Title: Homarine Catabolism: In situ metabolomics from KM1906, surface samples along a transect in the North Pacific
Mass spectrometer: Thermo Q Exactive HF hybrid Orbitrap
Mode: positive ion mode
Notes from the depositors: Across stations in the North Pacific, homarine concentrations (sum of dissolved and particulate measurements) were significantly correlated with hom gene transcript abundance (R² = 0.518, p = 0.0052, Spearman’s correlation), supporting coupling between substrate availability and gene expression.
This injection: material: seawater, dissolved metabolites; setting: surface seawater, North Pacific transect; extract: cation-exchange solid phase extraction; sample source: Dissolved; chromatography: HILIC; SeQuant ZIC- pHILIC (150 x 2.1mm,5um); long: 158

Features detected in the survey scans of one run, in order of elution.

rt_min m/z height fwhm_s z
16.36 266.915 1.9e4 122 -
16.37 184.889 2.8e4 110 -
16.42 120.056 6.1e4 16 -
16.42 106.066 2.6e4 8 -
16.42 159.065 1.9e4 22 -
16.42 261.143 1.9e4 99 -
16.42 105.070 1.8e4 122 -
16.42 148.112 1.7e4 112 -
16.44 85.051 8.5e4 7 -
16.44 97.040 8.1e4 22 -
16.44 96.056 7.2e4 14 -
16.44 69.045 3.8e4 16 -
16.44 123.055 3.7e4 23 -
16.44 86.097 3.1e4 23 -
16.44 70.041 2.9e4 14 -
16.44 107.061 2.4e4 8 -
16.44 277.098 2.1e4 69 -
16.44 73.040 2.1e4 44 -
16.44 144.081 1.9e4 40 -
16.44 108.045 1.7e4 30 -
16.44 135.067 1.6e4 31 -
16.45 97.051 3.3e4 8 -
16.45 216.159 1.6e4 83 -
16.45 84.058 1.6e4 74 -
16.47 77.039 3.9e4 56 -
16.47 99.067 2.4e4 56 -
16.47 468.942 2.3e4 145 -
16.47 227.472 2.1e4 97 -
16.47 420.332 1.8e4 166 -
16.47 547.916 1.7e4 75 -
16.47 117.066 1.6e4 14 -
16.47 209.154 1.6e4 34 -
16.47 158.118 1.6e4 21 -
16.47 100.051 1.5e4 9 -
16.48 174.113 1.8e4 168 -
16.48 93.070 1.7e4 32 -
16.48 140.126 1.6e4 23 -
16.48 255.116 1.6e4 12 -
16.48 660.816 1.6e4 19 -
16.50 475.893 3.5e4 143 -
